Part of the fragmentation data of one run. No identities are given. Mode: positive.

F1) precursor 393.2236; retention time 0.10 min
113.136 6
115.077 7
116.969 9
148.890 7
149.023 100
167.037 9
195.036 23
196.045 13
216.950 14
232.981 14
256.966 8
261.148 8
272.907 12
279.160 8
288.982 5
290.913 6
291.093 7
293.003 5
312.928 7
314.910 12
332.930 15
333.046 7
348.957 9
352.046 6
374.940 18
374.981 25
376.252 13
393.219 26

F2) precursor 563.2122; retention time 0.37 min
120.966 2
136.940 72
202.969 12
215.080 1
218.943 62
234.918 9
269.000 1
284.971 20
300.946 100
316.920 33
366.977 2
382.949 21
398.924 21
399.046 1
417.189 1
444.186 2
445.192 4
464.953 54
480.926 35
502.994 1
503.188 2
545.205 3
563.215 6

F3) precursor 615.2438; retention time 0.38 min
112.897 11
136.941 16
268.998 7
270.831 6
278.896 7
286.078 8
286.973 32
292.879 10
294.878 11
300.949 10
315.142 17
336.971 9
352.953 5
368.865 13
368.918 9
434.837 10
450.931 6
450.976 17
464.952 5
516.832 11
516.957 9
517.019 8
524.204 11
532.975 19
533.003 7
555.067 7
597.236 37
615.241 100

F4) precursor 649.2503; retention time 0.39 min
136.942 25
204.969 11
218.941 10
234.911 18
256.983 15
292.870 20
326.975 11
332.894 14
354.977 43
370.862 12
370.976 22
370.995 10
386.967 18
452.955 36
468.938 13
468.967 10
484.913 14
485.110 10
513.213 19
550.778 43
550.902 11
550.935 24
550.968 22
551.042 16
551.147 11
589.134 28
647.186 16
649.256 100

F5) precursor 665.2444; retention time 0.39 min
220.940 18
222.946 16
292.883 11
302.945 12
304.940 22
305.052 11
315.102 15
315.134 40
318.926 15
333.104 12
386.992 18
387.039 11
387.104 11
443.145 21
461.157 23
469.042 30
469.131 13
482.926 16
485.067 12
529.205 41
529.234 16
554.848 11
564.936 29
566.935 19
567.045 16
587.221 30
647.240 58
665.247 100

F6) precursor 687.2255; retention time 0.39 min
112.896 10
114.893 14
136.941 15
212.972 12
218.939 7
234.916 14
292.873 25
294.875 23
308.852 9
310.846 29
318.915 8
332.900 8
334.894 11
392.850 18
392.905 29
392.953 12
408.968 8
414.903 9
483.136 16
488.825 13
490.830 59
490.894 14
588.801 54
588.857 14
588.897 17
589.004 8
669.199 8
687.223 100

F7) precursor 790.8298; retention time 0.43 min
136.940 22
176.874 3
218.943 24
234.917 46
300.945 15
315.941 2
316.920 100
332.895 69
334.897 4
354.970 2
398.926 17
398.957 2
414.899 66
414.972 3
430.875 4
496.807 2
496.902 84
512.874 81
528.850 12
594.877 99
594.959 8
610.848 76
626.824 7
690.906 2
692.854 36
692.919 3
692.984 5
790.834 94

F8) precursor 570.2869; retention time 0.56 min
116.969 15
134.978 3
152.989 1
195.036 100
376.259 2
570.288 71

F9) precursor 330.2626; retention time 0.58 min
55.059 2
85.030 16
91.056 15
125.095 1
135.114 2
135.124 2
137.129 4
147.114 10
149.022 12
149.130 4
156.074 1
183.140 9
241.196 3
249.218 2
267.207 5
267.228 9
270.181 7
271.186 5
277.217 27
289.019 2
294.298 4
295.227 67
313.148 6
313.198 2
313.231 11
330.262 100

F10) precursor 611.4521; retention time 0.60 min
195.037 2
203.144 4
218.138 2
219.174 37
236.203 1
356.077 1
375.101 1
376.259 56
377.009 1
386.179 1
415.226 3
463.214 1
551.205 2
555.099 1
611.449 100

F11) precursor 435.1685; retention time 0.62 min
57.081 2
59.069 1
65.039 1
82.989 2
82.999 1
83.052 2
117.011 10
129.009 2
135.019 5
137.044 1
147.020 11
147.117 2
151.113 1
159.019 5
165.030 22
183.040 33
195.039 1
198.990 2
210.988 1
215.083 2
229.002 70
331.085 1
376.259 18
379.106 13
417.144 1
417.160 4
417.182 1
435.171 100

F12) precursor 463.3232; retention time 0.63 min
88.082 8
195.036 15
196.035 7
209.128 14
218.122 14
219.113 2
275.175 16
287.212 22
292.205 8
293.185 17
302.185 25
351.047 3
375.062 9
376.258 100
384.960 13
407.102 23
463.325 43

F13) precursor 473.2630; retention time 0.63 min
59.062 12
59.069 10
116.958 2
195.036 30
266.954 6
473.266 100

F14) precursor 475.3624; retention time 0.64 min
59.063 1
83.087 2
99.091 2
100.113 9
195.033 5
256.968 1
302.186 5
331.135 1
376.259 68
387.179 1
415.211 25
416.217 1
433.224 1
434.170 2
475.363 100

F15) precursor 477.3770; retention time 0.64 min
101.074 3
101.111 2
102.093 2
102.107 4
102.129 26
151.086 1
193.102 1
195.032 1
247.109 3
302.195 2
330.933 3
376.259 53
378.278 1
417.009 1
417.150 3
417.217 3
459.105 2
477.380 100

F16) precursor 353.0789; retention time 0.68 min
85.042 1
146.872 4
148.890 11
211.099 3
232.918 1
232.982 32
233.989 1
250.996 5
251.069 2
252.096 2
291.025 1
292.976 2
293.004 28
311.015 1
353.078 100

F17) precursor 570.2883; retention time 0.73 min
116.968 15
134.978 2
152.989 1
195.035 100
376.258 2
570.284 79

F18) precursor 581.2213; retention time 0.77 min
116.968 11
134.979 1
195.036 100
251.118 1
253.095 2
295.109 6
297.125 1
463.215 2
537.244 4
581.223 64

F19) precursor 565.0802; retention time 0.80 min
116.969 4
134.977 1
159.013 1
195.036 27
252.955 1
268.948 6
295.004 2
310.997 6
329.006 15
353.042 3
369.893 1
370.991 2
371.053 100
565.083 7

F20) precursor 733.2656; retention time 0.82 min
116.968 11
134.976 4
152.990 2
195.035 100
733.261 48

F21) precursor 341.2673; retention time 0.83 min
59.069 100
81.069 47
105.070 13
152.061 16
165.076 33
181.086 18
214.953 29
258.965 21
281.243 87
341.271 72

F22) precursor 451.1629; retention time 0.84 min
83.055 2
165.029 3
175.018 14
175.039 1
181.021 1
181.042 2
231.077 4
231.087 2
275.063 1
311.010 1
313.127 3
331.132 32
339.035 1
339.049 2
369.193 3
377.088 21
387.190 15
390.972 2
395.103 20
395.118 5
433.151 25
451.162 100

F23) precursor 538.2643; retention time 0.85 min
175.019 4
195.042 6
196.039 6
321.033 3
331.136 17
339.037 6
377.091 18
387.188 6
395.101 48
433.164 25
451.161 61
451.183 6
493.209 25
538.269 100

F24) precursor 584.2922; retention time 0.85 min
116.972 9
117.973 12
127.078 6
195.036 100
196.037 45
298.126 21
371.054 52
372.057 21
389.056 32
390.070 35
584.294 60

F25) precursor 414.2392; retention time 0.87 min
293.004 97
312.998 100
354.055 35
414.244 57

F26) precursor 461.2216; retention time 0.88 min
165.033 22
195.044 2
297.139 4
353.192 14
401.008 7
405.130 5
461.217 100

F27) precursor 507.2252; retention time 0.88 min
195.036 8
275.067 26
321.042 8
331.128 24
383.985 6
395.099 10
403.008 3
433.159 6
451.160 100

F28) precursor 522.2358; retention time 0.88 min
260.992 12
337.022 14
393.080 50
449.146 100
449.192 2
505.200 25

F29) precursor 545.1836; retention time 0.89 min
425.153 15
489.119 89
526.931 3
545.185 100

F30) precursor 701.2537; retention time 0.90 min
116.968 6
134.979 1
152.990 1
195.035 59
331.140 1
433.149 1
451.164 7
645.194 14
701.254 100

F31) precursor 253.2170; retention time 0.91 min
58.891 1
59.064 47
88.937 3
92.932 1
110.946 2
114.952 3
116.968 84
134.978 7
152.989 4
195.036 100
211.150 1
253.220 3

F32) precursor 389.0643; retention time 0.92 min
116.968 36
134.979 4
152.989 3
195.035 100
329.009 1
371.054 18
389.065 5

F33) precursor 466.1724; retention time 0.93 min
272.254 9
272.280 3
337.017 10
337.032 13
393.085 100
405.953 22
406.170 7
449.144 40
449.157 52
466.175 28

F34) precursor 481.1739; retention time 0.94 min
83.051 4
175.013 13
195.038 20
257.056 4
313.116 26
425.114 81
437.136 3
479.656 11
481.174 100

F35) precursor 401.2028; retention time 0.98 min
59.064 43
289.072 4
401.200 100

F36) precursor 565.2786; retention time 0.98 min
59.063 1
116.968 5
134.979 2
195.036 30
268.950 5
295.000 1
310.997 6
329.007 14
353.043 3
371.054 100
506.227 2
509.215 3
565.282 22

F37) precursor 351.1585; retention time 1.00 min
133.030 6
146.872 3
157.136 1
165.074 5
193.067 61
215.084 3
221.099 6
231.071 5
231.081 2
232.990 2
233.061 21
259.071 3
259.090 12
277.085 100
351.160 9

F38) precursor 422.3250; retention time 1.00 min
81.073 3
85.031 9
95.085 1
175.014 6
195.038 3
293.035 17
293.058 1
349.096 81
363.231 1
405.159 96
422.326 100

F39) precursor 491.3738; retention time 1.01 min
116.967 13
146.979 7
164.826 8
286.243 10
432.220 64
432.247 25
435.101 13
473.364 100
473.376 40
491.380 93

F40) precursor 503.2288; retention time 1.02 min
116.966 7
195.042 24
217.102 13
217.111 7
447.153 10
447.166 15
485.110 3
503.230 100

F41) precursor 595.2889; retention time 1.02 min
59.065 7
59.069 2
59.074 1
401.177 6
401.192 34
401.212 6
489.111 13
595.287 100

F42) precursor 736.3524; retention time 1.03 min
104.109 3
184.071 11
524.305 2
524.331 2
542.323 100
542.373 4
660.133 2

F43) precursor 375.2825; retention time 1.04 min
98.974 2
181.099 3
185.136 20
195.035 10
232.977 11
232.988 15
250.996 4
292.999 8
293.013 41
314.989 100

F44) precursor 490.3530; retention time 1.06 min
86.102 6
104.108 13
116.972 3
146.982 5
195.039 7
431.217 81
490.360 100

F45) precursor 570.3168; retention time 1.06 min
86.105 2
116.966 8
124.998 15
184.074 95
195.039 24
570.314 100

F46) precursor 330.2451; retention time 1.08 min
61.013 7
91.054 65
133.102 5
137.101 10
149.022 73
193.195 29
205.086 59
235.202 19
289.136 7
289.152 43
313.145 100
313.218 7
313.227 49
313.247 7

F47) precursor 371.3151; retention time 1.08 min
59.064 5
88.938 2
111.044 2
114.953 3
116.969 42
129.052 3
134.977 4
148.892 3
152.989 2
159.012 3
175.017 8
181.060 3
184.857 3
192.897 3
195.036 100
203.086 3
232.978 6
237.079 2
252.954 2
265.180 3
268.946 12
268.967 3
293.179 3
310.995 12
315.134 5
329.007 23
329.031 5
371.318 4

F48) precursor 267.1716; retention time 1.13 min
57.075 1
80.975 5
98.986 100
100.136 2
155.047 18
166.092 1
193.101 2
208.106 2
211.109 22
225.138 2
249.180 2
249.204 3
267.169 18

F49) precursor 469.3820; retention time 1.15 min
104.107 27
105.113 10
124.999 7
126.008 5
184.073 100
185.075 35
219.126 4
332.132 4
390.969 5
391.337 10
411.040 10
415.358 31
433.372 20
434.337 13
451.304 42
451.363 9
451.376 3

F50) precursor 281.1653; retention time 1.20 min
100.983 14
109.102 7
149.023 46
150.025 62
151.030 100
180.978 9
197.093 10
203.050 5
207.094 15

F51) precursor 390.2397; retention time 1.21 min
57.076 4
114.954 2
116.969 49
117.972 15
134.979 6
134.992 2
135.983 4
152.986 4
195.036 100
196.039 91
306.182 22
330.008 4
372.055 31
390.239 50

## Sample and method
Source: Homo sapiens
Material: plasma
Method: QTOF positive mode
Title: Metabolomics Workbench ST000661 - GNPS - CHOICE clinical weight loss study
